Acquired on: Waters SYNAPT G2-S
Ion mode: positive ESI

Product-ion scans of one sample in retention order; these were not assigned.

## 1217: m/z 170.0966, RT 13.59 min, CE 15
m/z (Th): 102.953; 103.950; 116.048; 128.997; 155.073
intensity: 0.58; 0.83; 0.67; 0.58; 1.00

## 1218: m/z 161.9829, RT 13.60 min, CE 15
m/z (Th): 103.009; 121.087; 123.954; 150.027; 151.024
intensity: 0.90; 0.71; 1.00; 0.95; 0.71

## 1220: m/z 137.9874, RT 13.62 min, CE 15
m/z (Th): 104.926; 116.884; 120.923; 122.140; 124.959; 127.048
intensity: 0.61; 0.39; 0.46; 0.89; 0.63; 1.00

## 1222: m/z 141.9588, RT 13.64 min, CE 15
m/z (Th): 102.015; 135.625
intensity: 0.58; 1.00

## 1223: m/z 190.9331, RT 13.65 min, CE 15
m/z (Th): 109.951; 115.966; 132.905; 145.065; 152.056; 152.933
intensity: 0.37; 0.44; 0.98; 0.37; 1.00; 0.72

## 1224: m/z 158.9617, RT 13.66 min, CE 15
m/z (Th): 109.145; 114.957; 124.014; 128.319; 150.413
intensity: 1.00; 0.09; 0.15; 0.16; 0.09

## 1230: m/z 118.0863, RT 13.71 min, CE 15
m/z (Th): 112.980
intensity: 1.00

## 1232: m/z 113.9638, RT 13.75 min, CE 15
m/z (Th): 102.452; 106.239; 106.666; 106.883
intensity: 1.00; 0.48; 0.68; 0.66

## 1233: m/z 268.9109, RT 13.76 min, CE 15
m/z (Th): 138.962; 148.921; 148.928; 149.908; 159.875; 178.890; 187.847; 189.949; 201.809; 264.805
intensity: 0.76; 0.76; 0.52; 0.46; 0.54; 0.43; 1.00; 0.54; 0.48; 0.51

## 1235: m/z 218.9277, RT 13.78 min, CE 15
m/z (Th): 115.968; 116.978; 118.922; 131.962; 133.912; 136.929; 138.911; 174.055; 180.996; 181.171
intensity: 0.42; 0.35; 0.75; 0.47; 0.36; 1.00; 0.35; 0.89; 0.36; 0.78

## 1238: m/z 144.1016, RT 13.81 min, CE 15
m/z (Th): 107.973; 113.962; 115.140; 118.835; 135.040; 137.823; 144.105
intensity: 1.00; 0.88; 0.81; 1.00; 0.58; 0.85; 0.62

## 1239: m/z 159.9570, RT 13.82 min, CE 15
m/z (Th): 121.958; 154.083
intensity: 1.00; 0.95

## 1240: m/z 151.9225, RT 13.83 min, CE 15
m/z (Th): 109.053; 113.965; 116.312
intensity: 0.17; 0.57; 1.00

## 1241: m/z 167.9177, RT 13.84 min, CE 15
m/z (Th): 108.065; 111.461; 112.956; 130.968; 165.616
intensity: 0.48; 0.76; 1.00; 0.51; 0.38

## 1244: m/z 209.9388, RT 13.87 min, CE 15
m/z (Th): 104.076; 108.140; 113.965; 132.902; 149.905; 150.908; 150.912; 158.871; 163.022; 167.919
intensity: 0.43; 0.28; 0.30; 0.96; 1.00; 0.57; 0.35; 0.31; 0.30; 0.47

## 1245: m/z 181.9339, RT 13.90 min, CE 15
m/z (Th): 101.064; 102.026; 103.054; 130.952; 131.912; 159.853; 160.024
intensity: 0.82; 0.96; 0.71; 0.92; 0.62; 0.66; 1.00

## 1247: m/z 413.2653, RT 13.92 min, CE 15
m/z (Th): 249.834; 258.791; 267.846; 274.072; 289.801; 293.828; 307.349; 330.914; 357.839; 382.311
intensity: 0.95; 0.46; 0.44; 0.37; 0.38; 1.00; 0.48; 0.53; 0.38; 0.47

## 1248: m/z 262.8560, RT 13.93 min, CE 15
m/z (Th): 133.908; 133.912; 150.912; 151.923; 152.142; 167.916; 168.925; 196.919; 204.839; 216.950
intensity: 0.57; 1.00; 0.40; 0.40; 0.54; 0.38; 0.38; 0.37; 0.47; 0.36

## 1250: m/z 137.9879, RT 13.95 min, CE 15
m/z (Th): 105.127; 107.070; 111.121; 114.970; 117.066; 131.140; 136.177
intensity: 0.41; 0.56; 0.86; 1.00; 0.38; 0.76; 0.46

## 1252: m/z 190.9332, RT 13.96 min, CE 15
m/z (Th): 100.935; 108.057; 132.901; 149.905; 150.915; 150.944; 158.096; 180.927
intensity: 0.52; 0.94; 0.28; 0.32; 1.00; 0.42; 0.30; 0.86

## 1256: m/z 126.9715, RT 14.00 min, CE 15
m/z (Th): 101.109; 102.886; 105.097; 111.118; 122.916; 125.146
intensity: 0.66; 0.86; 0.54; 0.69; 1.00; 0.51

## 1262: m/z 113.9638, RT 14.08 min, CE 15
m/z (Th): 103.474; 108.269
intensity: 1.00; 0.47

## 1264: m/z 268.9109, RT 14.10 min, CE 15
m/z (Th): 146.066; 149.909; 152.895; 166.931; 166.938; 200.946; 203.942; 218.111; 236.997; 247.897
intensity: 0.41; 1.00; 0.41; 0.42; 0.40; 0.32; 0.54; 0.41; 0.35; 0.44

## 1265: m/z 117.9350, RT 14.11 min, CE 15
m/z (Th): 109.615
intensity: 1.00

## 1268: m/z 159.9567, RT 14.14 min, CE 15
m/z (Th): 110.859; 113.888; 123.144; 149.930; 152.017; 153.930
intensity: 0.67; 0.63; 1.00; 0.61; 0.75; 0.42

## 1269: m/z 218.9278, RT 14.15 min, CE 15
m/z (Th): 114.965; 115.057; 118.923; 125.938; 132.904; 150.915; 179.850; 188.153; 205.085; 216.078
intensity: 0.54; 0.91; 0.70; 0.37; 0.83; 0.59; 0.63; 0.63; 1.00; 0.43

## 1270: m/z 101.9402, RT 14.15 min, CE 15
m/z (Th): 100.579
intensity: 1.00

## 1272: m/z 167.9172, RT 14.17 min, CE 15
m/z (Th): 103.056; 113.964; 140.833
intensity: 0.76; 0.84; 1.00

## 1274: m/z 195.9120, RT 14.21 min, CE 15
m/z (Th): 99.997; 106.993; 118.915; 123.157; 128.952; 143.112; 178.147; 190.972
intensity: 0.61; 0.63; 1.00; 0.42; 0.67; 0.66; 0.67; 0.50

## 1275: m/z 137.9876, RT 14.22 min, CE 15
m/z (Th): 123.349; 129.519; 130.474
intensity: 1.00; 0.33; 0.33

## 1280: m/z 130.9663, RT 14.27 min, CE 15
m/z (Th): 104.709; 109.271; 109.488; 110.019; 116.742; 122.461; 124.135
intensity: 0.51; 0.64; 0.40; 0.43; 0.32; 1.00; 0.55

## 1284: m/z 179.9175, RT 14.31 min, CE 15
m/z (Th): 100.959; 109.056; 110.071; 130.909; 131.007; 138.067; 139.104; 163.806
intensity: 0.82; 0.56; 0.34; 1.00; 0.42; 0.30; 0.42; 0.44

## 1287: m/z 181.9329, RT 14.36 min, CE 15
m/z (Th): 121.016; 124.050; 125.048; 140.960; 142.068; 160.984
intensity: 0.54; 0.74; 0.67; 1.00; 0.49; 0.49

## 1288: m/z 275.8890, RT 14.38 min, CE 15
m/z (Th): 128.062; 132.905; 133.912; 149.905; 150.913; 185.929; 195.914; 201.046; 212.887; 225.880
intensity: 0.39; 0.56; 0.63; 0.58; 0.56; 0.50; 0.37; 1.00; 0.41; 0.46

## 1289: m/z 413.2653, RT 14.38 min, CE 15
m/z (Th): 205.867; 234.847; 241.071; 248.830; 293.832; 294.852; 301.140; 311.840; 356.769; 370.742
intensity: 0.45; 0.42; 0.55; 1.00; 0.75; 0.45; 0.58; 0.81; 0.43; 0.51

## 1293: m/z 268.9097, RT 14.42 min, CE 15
m/z (Th): 140.875; 140.926; 148.925; 168.926; 180.923; 208.777; 210.881; 212.865; 230.879; 252.925
intensity: 0.19; 0.64; 0.26; 0.24; 0.20; 0.21; 1.00; 0.26; 0.21; 0.17

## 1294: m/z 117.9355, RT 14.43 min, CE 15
m/z (Th): 118.089
intensity: 1.00

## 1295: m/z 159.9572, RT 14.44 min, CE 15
m/z (Th): 107.052
intensity: 1.00

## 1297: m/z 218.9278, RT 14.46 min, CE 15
m/z (Th): 117.873; 118.919; 122.972; 131.960; 133.911; 136.934; 145.190; 162.101; 173.166; 212.011
intensity: 0.80; 1.00; 0.83; 0.83; 0.56; 0.83; 0.56; 0.56; 0.74; 0.77

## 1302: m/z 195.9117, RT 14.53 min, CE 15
m/z (Th): 104.945; 118.922; 133.879; 135.892; 137.856; 142.039; 150.039; 164.186; 180.982; 190.224
intensity: 0.45; 1.00; 0.41; 0.50; 0.49; 0.80; 0.35; 0.45; 0.35; 0.57

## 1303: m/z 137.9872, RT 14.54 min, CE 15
m/z (Th): 105.114; 110.003; 131.987
intensity: 0.83; 1.00; 0.58

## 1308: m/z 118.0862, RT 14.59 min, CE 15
m/z (Th): 108.856; 114.875; 118.084
intensity: 0.85; 0.85; 1.00

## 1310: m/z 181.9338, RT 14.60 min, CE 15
m/z (Th): 103.008
intensity: 1.00

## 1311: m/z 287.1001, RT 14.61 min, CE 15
m/z (Th): 111.891; 128.872; 144.102; 150.915; 167.996; 171.858; 172.860; 182.916; 209.876; 210.879
intensity: 1.00; 0.36; 0.33; 0.62; 0.49; 0.36; 0.56; 0.42; 0.90; 0.42

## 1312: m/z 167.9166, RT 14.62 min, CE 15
m/z (Th): 113.963; 130.933; 136.078
intensity: 0.45; 0.45; 1.00

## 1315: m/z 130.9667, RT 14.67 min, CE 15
m/z (Th): 120.237
intensity: 1.00

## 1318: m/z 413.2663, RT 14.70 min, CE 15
m/z (Th): 111.869; 178.001; 248.827; 249.834; 259.801; 267.849; 291.831; 338.764; 356.801; 413.264
intensity: 0.96; 0.40; 1.00; 0.40; 0.44; 0.52; 0.86; 0.98; 0.62; 0.72

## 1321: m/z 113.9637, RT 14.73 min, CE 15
m/z (Th): 102.917; 103.780; 107.769
intensity: 0.97; 1.00; 0.53

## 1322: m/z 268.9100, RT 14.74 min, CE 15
m/z (Th): 132.905; 139.126; 144.093; 168.923; 181.859; 191.025; 192.882; 205.876; 210.883; 237.298
intensity: 1.00; 0.42; 0.49; 0.75; 0.37; 0.39; 0.49; 0.44; 0.61; 0.39

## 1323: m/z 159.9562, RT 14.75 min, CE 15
m/z (Th): 118.964
intensity: 1.00

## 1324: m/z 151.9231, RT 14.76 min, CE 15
m/z (Th): 104.551; 118.924
intensity: 0.60; 1.00

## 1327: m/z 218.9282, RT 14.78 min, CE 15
m/z (Th): 118.924; 132.945; 132.971; 134.090; 151.921; 152.061; 158.808; 169.934; 177.112
intensity: 0.64; 0.78; 0.67; 0.78; 0.42; 1.00; 0.94; 0.39; 0.47

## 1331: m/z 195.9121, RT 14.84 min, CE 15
m/z (Th): 104.926; 109.961; 110.037; 121.960; 127.022; 150.985; 156.043; 157.117; 182.017; 192.824
intensity: 0.71; 0.46; 0.63; 0.66; 0.49; 0.49; 0.48; 1.00; 0.88; 0.46

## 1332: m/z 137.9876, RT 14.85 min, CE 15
m/z (Th): 138.052
intensity: 1.00

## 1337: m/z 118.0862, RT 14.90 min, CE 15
m/z (Th): 104.226; 116.117; 118.082
intensity: 1.00; 0.88; 1.00

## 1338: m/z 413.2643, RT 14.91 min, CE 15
m/z (Th): 170.117; 218.908; 279.158; 284.855; 311.830; 336.270; 347.996; 355.770; 366.176; 373.064
intensity: 1.00; 0.68; 0.59; 0.45; 0.45; 0.61; 0.55; 0.66; 0.70; 0.75

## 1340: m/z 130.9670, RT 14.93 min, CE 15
m/z (Th): 104.049
intensity: 1.00

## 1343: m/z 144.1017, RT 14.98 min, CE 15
m/z (Th): 117.156; 122.065; 124.094; 129.108; 144.099
intensity: 0.62; 1.00; 0.49; 0.69; 0.56

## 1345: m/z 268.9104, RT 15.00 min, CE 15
m/z (Th): 102.063; 132.903; 132.908; 150.940; 172.858; 182.942; 183.120; 185.884; 205.204; 240.954
intensity: 0.26; 0.25; 0.67; 0.20; 0.30; 1.00; 0.23; 0.23; 0.25; 0.19
